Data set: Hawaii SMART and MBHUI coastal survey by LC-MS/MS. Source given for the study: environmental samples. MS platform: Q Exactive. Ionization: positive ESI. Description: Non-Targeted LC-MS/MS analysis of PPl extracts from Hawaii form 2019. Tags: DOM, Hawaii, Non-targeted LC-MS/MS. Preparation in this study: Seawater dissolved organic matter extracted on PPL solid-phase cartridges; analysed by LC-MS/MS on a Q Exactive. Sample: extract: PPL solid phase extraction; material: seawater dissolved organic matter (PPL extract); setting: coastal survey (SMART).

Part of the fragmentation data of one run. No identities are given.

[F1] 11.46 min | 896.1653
    m/z (Th)        I (%)
-------------------------
     91.0580          100
    114.0738           14
    149.0450           70
    167.0555           86
    221.0843           30
    225.0431           32
    239.0951           52
    285.0099           13
    299.0618           53
    344.9764           33
    355.0707           15
    359.0279           20
    400.9827           11
    415.0376           23
    418.9954           55
    460.9513           18
    475.0031            9
    489.0563           14
    534.9700           34
    552.9825            9
    594.9387            9
    623.0393            8

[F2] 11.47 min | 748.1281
    m/z (Th)        I (%)
-------------------------
     91.0580           82
    114.0738           13
    149.0450           35
    167.0555           47
    184.0735            9
    221.0844           10
    223.0638           30
    225.0430           44
    227.0223           11
    239.0951           18
    281.0510           14
    283.0303           10
    297.0828            9
    299.0619          100
    344.9771            7
    418.9955           12
    475.0039           20
    491.0349           14
    493.0137            5
    534.9706           22
    552.9807            6
    608.9893           22

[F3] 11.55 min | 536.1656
    m/z (Th)        I (%)
-------------------------
     91.0580           12
    149.0450           22
    167.0555           26
    221.0845            4
    223.0638            5
    225.0429            5
    239.0950            8
    281.0510           17
    283.0305            8
    299.0618          100
    344.9766           16
    359.0286            8
    415.0368           12

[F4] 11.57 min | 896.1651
    m/z (Th)        I (%)
-------------------------
     91.0580          100
    114.0737           13
    149.0450           78
    167.0556           96
    221.0845           28
    223.0635           13
    225.0432           37
    239.0950           62
    285.0096           23
    299.0619           66
    344.9768           25
    355.0694           24
    359.0284           12
    415.0365           17
    418.9958           54
    460.9519           17
    489.0541           11
    534.9703           45
    552.9816           16
    594.9368           10
    623.0448           10
    668.9518           10

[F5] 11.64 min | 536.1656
    m/z (Th)        I (%)
-------------------------
     91.0579           12
    149.0449           21
    167.0554           26
    221.0843            4
    223.0637            5
    225.0429            5
    239.0949            8
    281.0510           17
    283.0304            8
    299.0617          100
    344.9764           15
    359.0284            9
    415.0366           13

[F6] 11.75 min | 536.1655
    m/z (Th)        I (%)
-------------------------
     91.0579           13
    149.0449           21
    167.0555           27
    223.0637            5
    225.0430            5
    239.0950            8
    281.0509           16
    283.0303            7
    299.0618          100
    344.9765           15
    359.0284            8
    415.0367           13

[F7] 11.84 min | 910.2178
    m/z (Th)        I (%)
-------------------------
     91.0580          100
    114.0739           12
    149.0450           63
    167.0555           71
    221.0849           18
    223.0636           23
    225.0432           31
    239.0950           38
    268.9785           11
    281.0505           10
    285.0099           38
    299.0619           67
    344.9773           17
    355.0701           85
    359.0287           53
    371.1029           14
    415.0370           23
    418.9953           52
    429.0891           15
    460.9514           18
    475.0053           23
    489.0547           10

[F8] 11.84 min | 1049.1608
    m/z (Th)        I (%)
-------------------------
     91.0580          100
    114.0739           15
    149.0450           34
    167.0556           68
    168.0554           11
    221.0843            8
    225.0429           14
    239.0954           25
    240.0963            7
    285.0106            7
    299.0624           25
    300.0623           10
    344.9767           20
    345.9778            8
    355.0699           10
    359.0291           10
    416.0399            8
    418.9951           25
    419.9956           19
    460.9508           12
    534.9714            9
    535.9724           12

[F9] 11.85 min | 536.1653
    m/z (Th)        I (%)
-------------------------
     91.0579           13
    149.0450           21
    167.0555           27
    185.1537            4
    221.0844            4
    223.0637            5
    225.0430            5
    239.0950            8
    281.0510           17
    283.0305            8
    299.0618          100
    344.9765           16
    359.0285            8
    415.0368           12

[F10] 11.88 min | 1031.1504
    m/z (Th)        I (%)
-------------------------
     91.0580          100
    114.0737           14
    149.0450           60
    167.0557           64
    168.0564           11
    221.0838           17
    225.0433           19
    239.0949           39
    240.0963            9
    285.0093            8
    299.0612           26
    300.0631           11
    344.9774           21
    345.9750            8
    415.0364            9
    418.9966           40
    419.9945           22
    460.9501           13
    461.9544            7
    489.0561            9
    534.9708           15
    535.9692           12

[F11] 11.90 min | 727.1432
    m/z (Th)        I (%)
-------------------------
     86.0975            6
     91.0579           76
    114.0741           12
    149.0449           43
    167.0556           65
    184.0734           31
    221.0839           25
    223.0648            7
    225.0434           27
    239.0951           58
    281.0505           14
    285.0096           12
    299.0619           76
    344.9764           15
    355.0721           17
    400.9843           15
    402.9653            8
    415.0395            9
    418.9955          100
    460.9535           17
    489.0565           13
    534.9729           19

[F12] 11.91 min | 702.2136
    m/z (Th)        I (%)
-------------------------
     91.0579           71
    114.0737           10
    149.0449           15
    167.0555           23
    223.0637           44
    225.0429           33
    227.0221            9
    268.9784           17
    281.0509           10
    283.0304            6
    285.0096           61
    297.0825            8
    299.0617           70
    303.0203           10
    341.0176            8
    342.9971            6
    355.0700          100
    359.0284           69
    371.1012           25
    373.0805           12
    429.0887           29
    445.1204            5

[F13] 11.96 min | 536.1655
    m/z (Th)        I (%)
-------------------------
     91.0580           12
    149.0450           19
    167.0555           27
    185.1537            9
    223.0640            4
    225.0433            5
    239.0951            9
    281.0511           15
    283.0306            8
    299.0618          100
    344.9764           15
    359.0285            9
    415.0370           12

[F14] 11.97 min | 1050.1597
    m/z (Th)        I (%)
-------------------------
     91.0579          100
    114.0738           12
    149.0451           41
    167.0555           73
    168.0566            9
    169.0529            9
    221.0854           11
    223.0636            8
    225.0430           20
    239.0952           24
    299.0620           23
    301.0590            9
    344.9754           16
    345.9765            7
    346.9743            7
    359.0284           11
    415.0354            9
    418.9955           21
    420.9927           17
    460.9508           12
    534.9689            7
    536.9663           10

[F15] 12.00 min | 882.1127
    m/z (Th)        I (%)
-------------------------
     91.0580           94
    114.0736           13
    149.0450           22
    167.0555           35
    221.0851            7
    223.0643            5
    225.0430           14
    239.0953           10
    299.0619           15
    344.9765          100
    359.0275            6
    367.9934            5
    415.0367           65
    418.9961           12
    433.0467            7
    460.9523            7
    534.9694            6
    608.9875            9
    654.9022            5
    668.9532            5
    742.9738           10

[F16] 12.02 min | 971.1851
    m/z (Th)        I (%)
-------------------------
     91.0579          100
    114.0734           13
    149.0449           46
    150.0454            8
    167.0556           62
    168.0563           11
    221.0841           13
    225.0427           20
    239.0949           33
    240.0952           11
    285.0098           12
    299.0618           34
    300.0624           11
    344.9762           16
    345.9768            8
    355.0698           12
    359.0276            9
    415.0372           14
    416.0365            9
    418.9955           48
    419.9962           30
    490.0558            9

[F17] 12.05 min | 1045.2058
    m/z (Th)        I (%)
-------------------------
     91.0579          100
    114.0739           16
    149.0450           38
    167.0555           77
    168.0569            8
    221.0846           12
    223.0642            7
    225.0430           19
    239.0954           37
    240.0961            8
    285.0103           20
    299.0618           40
    300.0623           14
    344.9764           14
    355.0712           21
    356.0707           10
    359.0284           17
    360.0304            9
    418.9950           34
    419.9969           20
    475.0046            9
    476.0048           11

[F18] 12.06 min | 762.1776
    m/z (Th)        I (%)
-------------------------
     91.0580          100
    114.0738           16
    149.0450           45
    167.0556           59
    184.0736           13
    221.0847           11
    223.0638           36
    225.0431           33
    239.0952           28
    268.9778           11
    285.0096           42
    299.0617           64
    344.9761           19
    355.0701           68
    357.0689           17
    359.0284           22
    371.1016           15
    400.9849           20
    415.0373           20
    418.9954           99
    475.0040           18
    489.0559           33

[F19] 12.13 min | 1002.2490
    m/z (Th)        I (%)
-------------------------
     91.0580          100
    114.0740           13
    149.0450           38
    167.0555           66
    221.0849           13
    223.0643           20
    225.0430           29
    239.0952           31
    281.0511           11
    285.0099           33
    299.0619           75
    344.9769           43
    355.0699           58
    359.0290           61
    371.1014           15
    373.0805           10
    400.9830           14
    415.0380           38
    418.9955           70
    429.0885           13
    475.0026           18
    489.0575           26

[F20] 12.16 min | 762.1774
    m/z (Th)        I (%)
-------------------------
     91.0579          100
    114.0737           13
    149.0449           54
    167.0555           67
    184.0734           13
    221.0845           22
    223.0637           26
    225.0429           37
    239.0950           49
    281.0505           12
    285.0095           32
    299.0616           75
    344.9766           20
    355.0699           50
    357.0687           17
    359.0288           20
    400.9841           15
    415.0362           17
    418.9952           93
    460.9515           14
    489.0556           35
    534.9709           14

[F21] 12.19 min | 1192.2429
    m/z (Th)        I (%)
-------------------------
     91.0579          100
    114.0737           14
    149.0449           56
    167.0555           91
    221.0842           23
    225.0433           21
    239.0948           51
    268.9789            8
    281.0522            7
    285.0090           27
    299.0619           58
    344.9767           29
    355.0706           26
    359.0286           33
    415.0371           22
    418.9957           58
    460.9514           18
    475.0032           17
    489.0504            8
    534.9700           10
    549.0220           10
    563.0762           10

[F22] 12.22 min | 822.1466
    m/z (Th)        I (%)
-------------------------
     91.0580          100
    114.0737           14
    149.0450           52
    167.0556           80
    221.0845           17
    225.0430           20
    239.0951           43
    285.0095           10
    299.0618           36
    344.9767           32
    355.0702            8
    359.0283           12
    415.0370           17
    418.9955           25
    460.9515           27
    475.0047            7
    478.9622           12
    549.0236           11
    594.9376           19
    608.9903           11
    612.9483            8
    683.0087            7

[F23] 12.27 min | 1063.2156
    m/z (Th)        I (%)
-------------------------
     91.0580          100
    114.0740           15
    149.0450           38
    167.0556           66
    168.0551            9
    221.0849           10
    225.0431           14
    239.0950           22
    285.0093           12
    299.0616           30
    300.0620           14
    344.9768           22
    345.9765            9
    355.0706           14
    359.0282           17
    360.0303           10
    415.0369           18
    416.0372           12
    418.9955           39
    419.9950           23
    460.9499            9
    475.0031           12

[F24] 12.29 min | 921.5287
    m/z (Th)        I (%)
-------------------------
     83.0859            6
     91.0578            8
    299.0619            5
    483.2144            6
    519.1953           13
    537.2063           14
    549.2047           17
    565.2025           19
    575.1804            5
    583.2122            7
    593.1952           16
    625.1192            5
    625.2220          100
    642.2234            9
    643.2327           36

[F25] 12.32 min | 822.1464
    m/z (Th)        I (%)
-------------------------
     91.0579          100
    114.0737           12
    149.0449           48
    167.0555           79
    221.0845           14
    225.0430           17
    239.0951           32
    299.0617           32
    344.9765           32
    355.0699            7
    359.0287            9
    400.9844            7
    415.0367           21
    418.9954           48
    420.9941            8
    460.9514           23
    478.9621           12
    489.0554            9
    549.0220           11
    594.9374           15
    608.9885            9
    612.9471            7

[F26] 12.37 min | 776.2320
    m/z (Th)        I (%)
-------------------------
     91.0579           69
    114.0736           10
    149.0450           18
    167.0555           27
    223.0636           33
    225.0428           29
    227.0221            7
    239.0951            5
    268.9783           17
    281.0509           16
    283.0305            7
    285.0096           63
    297.0823            7
    299.0616           91
    303.0201            9
    341.0175            8
    355.0699          100
    359.0283           63
    371.1012           25
    373.0803           11
    415.0363            5
    429.0887           25

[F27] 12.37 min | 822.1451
    m/z (Th)        I (%)
-------------------------
     91.0579          100
    114.0736           14
    149.0449           45
    167.0555           75
    221.0845           15
    225.0428           21
    239.0949           32
    285.0092            9
    299.0618           36
    344.9764           31
    355.0696           10
    359.0281            9
    400.9838            7
    415.0362           18
    418.9951           41
    420.9940            8
    460.9511           22
    478.9613            9
    489.0552            8
    534.9709            8
    549.0215            9
    594.9377           15

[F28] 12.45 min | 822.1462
    m/z (Th)        I (%)
-------------------------
     91.0579          100
    114.0736           13
    149.0449           49
    167.0555           78
    221.0844           16
    223.0638           10
    225.0429           26
    239.0950           38
    285.0095           11
    299.0617           42
    344.9767           28
    355.0704           10
    359.0276           10
    415.0366           19
    418.9952           37
    460.9509           28
    478.9613           11
    489.0554            8
    534.9703           11
    549.0227           13
    594.9376           15
    608.9892            9

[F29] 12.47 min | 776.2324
    m/z (Th)        I (%)
-------------------------
     91.0579           70
    114.0738           10
    149.0450           19
    167.0556           25
    223.0638           32
    225.0430           32
    227.0230            6
    268.9783           17
    281.0511           13
    283.0304            6
    285.0098           61
    297.0828            7
    299.0619           93
    303.0203            9
    341.0175            8
    342.9973            6
    355.0701          100
    359.0286           62
    371.1014           25
    373.0808           12
    415.0368            6
    429.0890           21

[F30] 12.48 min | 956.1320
    m/z (Th)        I (%)
-------------------------
     91.0580          100
    114.0739           16
    149.0451           27
    167.0555           45
    221.0840            6
    225.0429           12
    239.0950           15
    285.0094            4
    299.0619           24
    344.9767           75
    359.0295            5
    400.9837           11
    402.9642            5
    415.0370           46
    418.9957           68
    460.9489            6
    475.0017           12
    489.0562           15
    491.0341           13
    534.9694            9
    594.9378            7
    683.0084            4

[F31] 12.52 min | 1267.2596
    m/z (Th)        I (%)
-------------------------
     91.0579          100
    114.0735            9
    149.0450           55
    167.0554           71
    221.0851           15
    223.0635            9
    225.0434           17
    239.0954           27
    285.0100           16
    299.0615           38
    344.9763           16
    355.0734           22
    356.0699           14
    359.0304           21
    360.0300            8
    415.0368           15
    418.9943           33
    419.9954           14
    460.9483            8
    461.9547            9
    475.0038           16
    489.0584            9

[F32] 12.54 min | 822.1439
    m/z (Th)        I (%)
-------------------------
     91.0580          100
    114.0738           11
    149.0451           42
    167.0556           79
    221.0847           11
    223.0636           14
    225.0428           29
    239.0953           33
    285.0099            9
    299.0619           49
    344.9769           22
    355.0694            9
    359.0294            9
    415.0372           12
    418.9950           26
    420.9949           11
    460.9514           21
    475.0042            8
    478.9615            9
    534.9702           12
    549.0211           14
    594.9365           15

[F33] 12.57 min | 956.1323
    m/z (Th)        I (%)
-------------------------
     91.0580          100
    114.0738            9
    149.0450           35
    167.0555           54
    221.0846            9
    225.0430           12
    239.0950           23
    299.0619           23
    344.9767           53
    359.0287            7
    400.9853            9
    402.9660            5
    415.0369           33
    418.9952           68
    460.9498            9
    475.0041           11
    489.0561           18
    491.0349            9
    534.9691           12
    594.9374            8
    608.9863            5
    612.9477            6

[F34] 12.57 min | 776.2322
    m/z (Th)        I (%)
-------------------------
     91.0580           68
    149.0452           21
    167.0557           28
    223.0638           27
    225.0430           29
    227.0223            7
    268.9781           20
    281.0516           12
    283.0302            7
    285.0096           63
    297.0823            9
    299.0617           98
    303.0208            9
    341.0192           11
    342.9971            8
    355.0701          100
    359.0284           68
    371.1025           24
    373.0793           15
    415.0355           10
    429.0895           27
    445.0827           12

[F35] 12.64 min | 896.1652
    m/z (Th)        I (%)
-------------------------
     91.0580          100
    114.0737           13
    149.0450           56
    167.0556           69
    221.0845           18
    225.0431           17
    239.0951           34
    285.0094           11
    299.0617           30
    344.9766           57
    355.0701           13
    359.0286           26
    400.9844           14
    402.9647            7
    415.0371           41
    418.9953           80
    460.9519            9
    475.0043           11
    489.0559           17
    534.9705           19
    552.9824            6
    623.0406            7

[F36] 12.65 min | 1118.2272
    m/z (Th)        I (%)
-------------------------
     91.0579          100
    114.0737           14
    149.0450           56
    167.0556           67
    221.0843           19
    223.0638           12
    225.0431           24
    239.0951           49
    281.0521           10
    283.0311           11
    285.0102           26
    299.0620           50
    344.9771           22
    355.0697           39
    359.0284           37
    418.9964           45
    429.0892           10
    460.9501           12
    475.0039           17
    489.0525            9
    534.9696           13
    608.9910            9

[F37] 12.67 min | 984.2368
    m/z (Th)        I (%)
-------------------------
     91.0579          100
    114.0737           13
    149.0449           49
    167.0555           70
    221.0845           11
    223.0636           22
    225.0429           25
    239.0949           25
    268.9785           10
    281.0509           11
    285.0097           38
    299.0617           74
    344.9763           26
    355.0700           60
    359.0284           49
    371.1012           13
    415.0366           25
    418.9951           46
    429.0886           13
    475.0034           24
    489.0555           13
    563.0748           12

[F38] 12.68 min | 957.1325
    m/z (Th)        I (%)
-------------------------
     91.0579          100
     92.0574            6
    114.0739           11
    149.0449           37
    167.0554           51
    168.0553            7
    221.0837            8
    225.0431           11
    239.0947           21
    299.0620           16
    300.0638            8
    344.9763           36
    345.9773           20
    415.0370           16
    416.0373           15
    418.9954           40
    419.9956           28
    460.9514            6
    489.0557            7
    490.0554            7
    534.9701            6
    535.9688            6

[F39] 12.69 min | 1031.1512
    m/z (Th)        I (%)
-------------------------
     91.0579          100
    114.0741           12
    149.0448           48
    167.0554           62
    221.0847           16
    225.0435           27
    239.0953           34
    240.0962           17
    285.0103           14
    299.0617           39
    300.0631           19
    344.9764           27
    345.9772           17
    355.0707           18
    356.0696           13
    359.0279           10
    415.0370           13
    418.9950           22
    419.9949           18
    534.9714           10
    535.9650           12
    553.9808            9

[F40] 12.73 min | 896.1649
    m/z (Th)        I (%)
-------------------------
     91.0580          100
    114.0737           13
    149.0450           53
    167.0556           69
    221.0847           16
    223.0638            7
    225.0431           19
    239.0951           34
    285.0097           10
    299.0620           31
    344.9767           44
    355.0699           14
    359.0288           22
    400.9843           12
    402.9629            6
    415.0370           34
    418.9954           69
    460.9513           10
    475.0044           14
    489.0558           15
    534.9709           20
    552.9795            6

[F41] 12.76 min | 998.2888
    m/z (Th)        I (%)
-------------------------
     91.0580           64
    114.0737            9
    149.0450           17
    167.0556           21
    223.0637           13
    225.0430           23
    227.0227            6
    239.0948           11
    268.9783           15
    281.0509           11
    283.0306            6
    285.0097           53
    299.0619           71
    303.0203           10
    341.0182            7
    342.9974            7
    355.0701          100
    359.0286           70
    371.1015           22
    373.0807           12
    415.0364            5
    429.0890           26

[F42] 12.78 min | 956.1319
    m/z (Th)        I (%)
-------------------------
     91.0579          100
    114.0737           12
    149.0450           42
    167.0556           73
    221.0844           11
    225.0426           19
    239.0952           30
    283.0286            6
    285.0093            8
    299.0619           29
    344.9767           30
    359.0287            8
    400.9840           14
    402.9620            5
    415.0370           14
    418.9953           67
    460.9520           13
    478.9634            6
    489.0567           14
    534.9712           15
    594.9391            9
    728.9196            7

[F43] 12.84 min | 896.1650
    m/z (Th)        I (%)
-------------------------
     91.0579           99
    114.0737           14
    149.0450           58
    167.0555           82
    221.0844           20
    223.0631            7
    225.0430           25
    239.0950           43
    285.0091            8
    299.0617           38
    344.9764           41
    355.0702           12
    359.0286           21
    400.9849           16
    415.0368           28
    418.9953          100
    460.9515           12
    475.0031           10
    489.0559           23
    534.9700           21
    623.0399            8
    668.9554            7

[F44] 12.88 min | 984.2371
    m/z (Th)        I (%)
-------------------------
     91.0580          100
    114.0738           14
    149.0450           51
    167.0556           72
    221.0843           12
    223.0639           19
    225.0430           22
    239.0950           28
    281.0511           13
    285.0099           33
    299.0619           72
    344.9765           23
    355.0702           56
    359.0286           52
    371.1012           13
    415.0369           24
    418.9952           47
    429.0893           13
    460.9521            9
    475.0042           23
    489.0557           14
    563.0750           12

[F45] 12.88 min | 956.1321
    m/z (Th)        I (%)
-------------------------
     91.0580          100
    114.0738           13
    149.0451           46
    167.0556           71
    221.0845           12
    225.0435           17
    239.0952           34
    281.0506            6
    285.0094            7
    299.0619           29
    344.9767           51
    359.0298            8
    400.9861            7
    415.0369           27
    418.9953           45
    460.9515           14
    478.9622            7
    489.0539            6
    534.9695           14
    594.9365           12
    608.9882            7
    728.9183            6

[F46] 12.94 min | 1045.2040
    m/z (Th)        I (%)
-------------------------
     91.0579          100
    114.0737           13
    149.0450           43
    167.0555           74
    168.0561           12
    221.0847            9
    225.0430           14
    239.0950           25
    285.0091           10
    299.0618           27
    300.0630           11
    344.9763           22
    345.9764           10
    355.0703           11
    359.0287           18
    360.0275           10
    415.0368           19
    416.0387           11
    418.9955           32
    419.9960           20
    475.0036           18
    476.0040           14

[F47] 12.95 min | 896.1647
    m/z (Th)        I (%)
-------------------------
     91.0579          100
    114.0737           16
    149.0449           73
    167.0555           94
    221.0843           28
    225.0430           30
    239.0950           56
    281.0509           11
    285.0094           12
    299.0618           47
    344.9767           33
    355.0697           13
    359.0280           17
    400.9842           15
    415.0368           21
    418.9953           85
    460.9512           16
    475.0042            9
    489.0549           18
    534.9702           32
    594.9388            9
    668.9543            9

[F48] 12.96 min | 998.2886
    m/z (Th)        I (%)
-------------------------
     91.0579           65
    114.0737            9
    149.0450           17
    167.0556           23
    223.0638           14
    225.0430           24
    227.0224            5
    239.0949           11
    268.9785           19
    281.0511           12
    283.0306            6
    285.0096           62
    299.0618           69
    303.0202           10
    341.0173            7
    342.9967            6
    344.9762            6
    355.0700          100
    359.0285           69
    371.1015           21
    373.0804           13
    429.0889           28

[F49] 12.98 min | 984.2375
    m/z (Th)        I (%)
-------------------------
     91.0579          100
    114.0737           15
    149.0450           47
    167.0555           72
    221.0846           13
    223.0637           18
    225.0430           27
    239.0951           28
    268.9783           10
    281.0508           10
    285.0097           36
    299.0619           69
    344.9766           25
    355.0700           58
    359.0285           49
    371.1018           11
    415.0372           22
    418.9953           57
    429.0889           12
    460.9511           12
    475.0035           20
    489.0560           14

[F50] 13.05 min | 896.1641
    m/z (Th)        I (%)
-------------------------
     91.0580          100
    114.0737           12
    149.0450           58
    167.0556           82
    221.0846           24
    225.0429           24
    239.0953           51
    281.0500           10
    285.0088           15
    299.0618           49
    344.9772           34
    355.0699           15
    359.0271           17
    400.9858           12
    415.0372           16
    418.9950           76
    420.9927           11
    460.9491           11
    489.0547           19
    534.9705           28
    623.0376           11
    668.9554            9

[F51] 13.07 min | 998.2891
    m/z (Th)        I (%)
-------------------------
     91.0579           70
    114.0737           10
    149.0451           16
    167.0556           25
    223.0639           14
    225.0429           21
    227.0227            6
    239.0952           11
    268.9780           14
    281.0507           11
    283.0305            7
    285.0096           58
    299.0616           72
    303.0198            9
    341.0169            8
    342.9971            8
    344.9753            6
    355.0700          100
    359.0286           68
    371.1016           25
    373.0802           12
    429.0886           27
